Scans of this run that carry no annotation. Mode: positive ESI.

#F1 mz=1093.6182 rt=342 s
227.102 = 319
344.181 = 999
345.184 = 185
472.237 = 105
583.322 = 331
584.324 = 109
865.472 = 80
926.496 = 400
927.499 = 206
1032.612 = 84

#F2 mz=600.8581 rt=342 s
110.072 = 251
127.087 = 189
155.083 = 220
183.151 = 239
229.154 = 999
230.155 = 218
286.175 = 274
348.204 = 250
383.229 = 485
461.293 = 229

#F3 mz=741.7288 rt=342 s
141.102 = 215
155.118 = 417
183.113 = 283
183.150 = 181
200.140 = 999
211.143 = 196
228.134 = 232
344.180 = 140
474.740 = 194
666.349 = 179

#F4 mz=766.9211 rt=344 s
169.134 = 561
227.102 = 366
310.138 = 465
344.180 = 739
381.213 = 485
409.208 = 999
455.263 = 296
508.275 = 588
583.323 = 754
584.325 = 277

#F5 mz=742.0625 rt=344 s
155.118 = 147
183.111 = 242
183.149 = 163
197.130 = 100
200.139 = 999
201.143 = 157
211.144 = 115
228.134 = 171
229.153 = 106
308.197 = 97

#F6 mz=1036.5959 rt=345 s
199.109 = 125
227.103 = 242
342.183 = 94
344.181 = 999
345.183 = 177
583.324 = 274
584.324 = 102
752.431 = 80
926.498 = 273
927.494 = 191

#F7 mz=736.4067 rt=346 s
120.082 = 313
155.118 = 345
197.128 = 298
200.139 = 999
227.101 = 616
228.134 = 385
308.199 = 316
344.181 = 314
359.199 = 271
638.345 = 263

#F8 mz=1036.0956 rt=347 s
199.109 = 98
227.101 = 304
342.176 = 99
344.181 = 999
345.184 = 136
583.319 = 176
584.325 = 102
926.499 = 292
927.501 = 219
947.565 = 94

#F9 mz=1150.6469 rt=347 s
225.160 = 333
344.182 = 240
455.264 = 299
583.321 = 999
584.328 = 279
807.475 = 347
926.496 = 620
927.500 = 454
928.508 = 285
1150.652 = 455

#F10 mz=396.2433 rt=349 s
185.108 = 190
195.092 = 209
196.091 = 147
212.118 = 999
213.122 = 206
223.083 = 139
229.152 = 244
325.202 = 180
353.197 = 241
359.246 = 125

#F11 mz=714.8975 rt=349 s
120.081 = 203
127.088 = 203
136.072 = 230
217.134 = 227
229.154 = 999
230.164 = 203
286.170 = 262
302.147 = 244
383.228 = 350
441.249 = 391

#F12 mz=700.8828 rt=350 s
127.085 = 322
155.081 = 476
183.149 = 354
211.143 = 277
217.135 = 228
229.154 = 999
245.125 = 171
310.208 = 165
342.180 = 175
383.228 = 330

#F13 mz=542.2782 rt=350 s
116.070 = 411
136.075 = 779
169.142 = 459
183.147 = 715
187.108 = 733
213.088 = 779
217.133 = 426
245.127 = 548
312.152 = 999
337.224 = 396

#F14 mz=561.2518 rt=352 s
140.143 = 285
204.137 = 999
229.155 = 483
303.206 = 743
304.211 = 279
394.194 = 342
394.697 = 264
441.720 = 290
525.263 = 501
561.257 = 310

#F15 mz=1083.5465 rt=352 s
337.224 = 319
365.220 = 247
475.219 = 170
577.297 = 150
581.347 = 130
676.371 = 133
720.340 = 180
1055.556 = 146
1056.556 = 132
1083.551 = 999

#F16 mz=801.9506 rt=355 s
181.086 = 205
197.128 = 395
227.104 = 249
229.153 = 314
263.137 = 810
360.192 = 999
361.189 = 697
391.238 = 226
621.339 = 208
624.374 = 251

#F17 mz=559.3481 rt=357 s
121.066 = 184
140.144 = 409
204.140 = 999
205.143 = 222
229.123 = 210
229.155 = 914
303.204 = 982
304.208 = 381
342.178 = 193
345.654 = 222

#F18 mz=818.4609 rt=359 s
155.084 = 393
199.107 = 419
217.133 = 295
227.101 = 576
310.211 = 260
344.179 = 999
583.325 = 314
612.356 = 240
710.420 = 429
712.427 = 250

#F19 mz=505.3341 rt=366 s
93.050 = 54
117.052 = 37
143.089 = 37
272.972 = 44
291.128 = 44
327.080 = 39
400.854 = 37
474.413 = 40
481.052 = 39
505.334 = 999

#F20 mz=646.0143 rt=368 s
116.074 = 260
156.104 = 128
163.113 = 124
189.098 = 135
229.151 = 263
344.166 = 131
426.214 = 128
486.750 = 126
602.350 = 144
644.006 = 999

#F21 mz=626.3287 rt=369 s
183.148 = 109
273.132 = 128
301.125 = 149
326.209 = 66
540.004 = 71
541.010 = 100
542.007 = 73
559.017 = 87
623.032 = 999
624.030 = 374

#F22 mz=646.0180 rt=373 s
183.142 = 186
255.118 = 104
359.245 = 102
361.210 = 114
395.159 = 101
409.035 = 125
430.823 = 104
434.814 = 107
466.316 = 105
644.010 = 999

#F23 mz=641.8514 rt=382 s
84.046 = 870
203.072 = 462
229.130 = 561
229.154 = 629
342.190 = 623
344.178 = 542
427.265 = 617
582.020 = 814
584.329 = 555
602.017 = 999

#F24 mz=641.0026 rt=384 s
170.073 = 999
249.068 = 732
260.981 = 950
276.987 = 712
307.985 = 801
582.016 = 722
602.027 = 910
603.011 = 801
625.032 = 860
631.498 = 702

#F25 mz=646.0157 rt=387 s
133.088 = 118
211.142 = 79
263.134 = 79
344.177 = 96
345.779 = 75
386.002 = 77
402.165 = 92
538.774 = 76
543.014 = 89
644.010 = 999

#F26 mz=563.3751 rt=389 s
147.083 = 34
167.115 = 34
182.038 = 31
216.865 = 31
247.108 = 28
253.964 = 34
288.171 = 36
418.749 = 31
549.542 = 29
563.376 = 999

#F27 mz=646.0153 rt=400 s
102.069 = 116
110.071 = 89
315.906 = 85
369.211 = 87
376.867 = 93
444.098 = 94
507.689 = 85
547.000 = 112
582.020 = 99
644.007 = 999

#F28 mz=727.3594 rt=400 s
90.975 = 132
116.072 = 170
183.149 = 677
211.141 = 600
233.119 = 132
326.207 = 225
374.162 = 999
375.164 = 227
402.155 = 694
644.010 = 252

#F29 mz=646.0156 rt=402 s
230.154 = 119
289.151 = 104
316.877 = 102
411.104 = 110
448.723 = 113
546.931 = 105
603.291 = 132
603.352 = 107
641.010 = 108
644.014 = 999

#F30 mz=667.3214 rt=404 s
86.098 = 118
185.072 = 181
213.065 = 128
264.113 = 971
265.121 = 207
292.107 = 999
293.111 = 277
294.111 = 111
331.958 = 101
622.029 = 263

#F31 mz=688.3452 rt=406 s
116.070 = 216
183.150 = 791
211.144 = 811
268.070 = 318
326.207 = 278
335.151 = 761
336.154 = 251
363.145 = 999
364.151 = 220
460.197 = 162

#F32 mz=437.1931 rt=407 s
68.904 = 57
123.119 = 55
131.130 = 55
210.106 = 56
242.093 = 58
250.992 = 56
296.023 = 58
369.165 = 60
382.950 = 56
437.193 = 999

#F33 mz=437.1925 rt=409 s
131.048 = 84
145.048 = 86
163.015 = 82
236.876 = 71
257.027 = 78
282.988 = 85
303.122 = 115
345.232 = 69
365.036 = 87
437.193 = 999

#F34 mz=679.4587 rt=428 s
90.977 = 43
146.091 = 42
161.128 = 40
311.870 = 40
426.094 = 40
437.194 = 48
495.012 = 40
622.031 = 64
639.099 = 43
679.457 = 999

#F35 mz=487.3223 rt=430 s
100.948 = 93
133.081 = 110
159.048 = 94
176.088 = 105
206.006 = 81
260.901 = 80
318.984 = 89
355.059 = 100
446.300 = 87
487.322 = 999

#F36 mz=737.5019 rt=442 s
107.086 = 35
255.052 = 38
307.811 = 40
341.295 = 37
360.858 = 35
467.915 = 38
565.523 = 193
581.236 = 36
600.706 = 45
737.502 = 999

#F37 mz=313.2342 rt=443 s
105.034 = 87
107.064 = 70
149.060 = 123
150.873 = 72
198.097 = 82
214.253 = 76
254.132 = 80
276.938 = 119
290.898 = 73
313.234 = 999

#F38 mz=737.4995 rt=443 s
81.071 = 65
221.124 = 47
282.991 = 59
299.256 = 75
436.291 = 51
551.494 = 51
565.517 = 126
566.523 = 55
569.312 = 47
737.502 = 999

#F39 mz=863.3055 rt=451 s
198.856 = 76
242.283 = 691
243.127 = 81
243.287 = 236
398.006 = 91
523.755 = 77
622.026 = 999
623.030 = 94
631.134 = 78
667.675 = 76

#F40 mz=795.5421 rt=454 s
214.160 = 72
419.038 = 71
425.787 = 72
466.970 = 55
493.025 = 61
539.056 = 57
741.037 = 55
764.692 = 56
776.562 = 61
795.541 = 999

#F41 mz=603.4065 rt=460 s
119.048 = 101
148.962 = 92
150.812 = 104
177.086 = 99
201.181 = 108
336.844 = 89
350.914 = 86
373.167 = 93
491.234 = 90
603.408 = 999

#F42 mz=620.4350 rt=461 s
331.951 = 155
351.957 = 205
393.970 = 219
413.978 = 139
415.971 = 151
455.985 = 173
475.992 = 199
477.990 = 348
540.005 = 999
558.017 = 319

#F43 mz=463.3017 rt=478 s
155.070 = 90
166.976 = 70
215.083 = 71
216.119 = 89
218.087 = 71
252.054 = 72
308.160 = 73
316.284 = 71
345.239 = 148
463.304 = 999

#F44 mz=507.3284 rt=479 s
162.048 = 99
176.067 = 95
217.820 = 120
218.181 = 94
249.109 = 99
250.180 = 112
299.003 = 89
402.408 = 97
505.341 = 188
507.329 = 999

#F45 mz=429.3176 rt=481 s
119.088 = 115
153.074 = 87
229.036 = 82
229.193 = 88
233.085 = 84
289.756 = 84
304.986 = 91
353.204 = 86
381.415 = 87
429.319 = 999

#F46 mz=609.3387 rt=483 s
109.020 = 19
175.137 = 19
219.979 = 18
273.058 = 16
353.264 = 16
527.794 = 16
535.177 = 18
606.417 = 24
607.429 = 38
609.339 = 999

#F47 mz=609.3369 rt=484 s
80.950 = 63
177.129 = 47
216.941 = 46
235.126 = 55
299.161 = 46
326.728 = 45
374.855 = 46
385.169 = 48
446.927 = 44
609.339 = 999

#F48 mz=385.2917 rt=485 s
100.111 = 67
107.086 = 65
135.116 = 62
152.150 = 79
189.002 = 56
214.841 = 56
236.148 = 60
303.197 = 56
341.193 = 81
385.291 = 999

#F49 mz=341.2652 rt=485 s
167.082 = 113
226.095 = 121
240.229 = 98
253.119 = 118
279.957 = 137
295.186 = 145
297.331 = 103
307.260 = 103
339.356 = 98
341.264 = 999

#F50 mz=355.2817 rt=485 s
118.083 = 115
149.096 = 140
192.941 = 101
231.149 = 101
255.049 = 103
299.123 = 106
307.253 = 106
310.783 = 103
331.300 = 135
355.283 = 999

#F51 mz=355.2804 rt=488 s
99.061 = 65
117.072 = 122
137.134 = 69
172.085 = 122
180.900 = 69
215.176 = 71
230.146 = 111
235.096 = 72
315.168 = 67
355.280 = 999

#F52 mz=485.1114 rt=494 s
80.948 = 280
89.063 = 369
93.081 = 275
101.066 = 275
195.120 = 266
204.090 = 271
223.067 = 271
299.054 = 377
358.065 = 280
485.110 = 999

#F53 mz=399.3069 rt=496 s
124.000 = 107
147.126 = 102
183.118 = 118
196.974 = 104
274.976 = 102
313.959 = 112
355.956 = 109
361.233 = 104
397.287 = 149
399.309 = 999

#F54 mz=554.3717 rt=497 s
87.047 = 73
95.101 = 69
138.142 = 75
241.157 = 69
309.120 = 77
371.246 = 95
488.333 = 85
551.496 = 79
552.499 = 86
554.370 = 999

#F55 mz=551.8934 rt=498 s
81.075 = 477
107.088 = 460
109.099 = 365
117.092 = 999
125.136 = 415
137.136 = 387
159.086 = 359
224.060 = 382
291.227 = 382
487.323 = 488

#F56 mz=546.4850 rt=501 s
86.943 = 130
99.085 = 138
163.150 = 122
190.162 = 120
343.230 = 143
528.479 = 159
529.475 = 188
543.384 = 133
544.571 = 127
546.487 = 999

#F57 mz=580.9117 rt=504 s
117.091 = 999
119.085 = 304
173.127 = 259
175.132 = 293
215.138 = 259
234.185 = 274
310.856 = 304
318.143 = 323
395.140 = 270
505.329 = 376

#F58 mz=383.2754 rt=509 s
113.019 = 82
114.088 = 83
125.103 = 91
128.107 = 102
269.140 = 83
337.253 = 105
348.282 = 100
363.845 = 92
381.255 = 111
383.273 = 999

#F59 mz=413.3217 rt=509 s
49.051 = 93
119.089 = 100
145.971 = 100
176.017 = 91
186.933 = 87
190.105 = 84
272.129 = 97
317.813 = 81
396.419 = 96
413.320 = 999

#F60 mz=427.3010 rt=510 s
162.998 = 54
186.111 = 61
188.087 = 53
302.311 = 53
327.069 = 51
352.095 = 55
361.275 = 56
389.011 = 55
390.019 = 52
427.300 = 999

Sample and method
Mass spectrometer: maxis
Study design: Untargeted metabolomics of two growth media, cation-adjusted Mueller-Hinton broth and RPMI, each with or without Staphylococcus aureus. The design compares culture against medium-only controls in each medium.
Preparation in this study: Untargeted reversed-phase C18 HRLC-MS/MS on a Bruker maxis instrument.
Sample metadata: medium: CA-MHB; run type: medium control
Data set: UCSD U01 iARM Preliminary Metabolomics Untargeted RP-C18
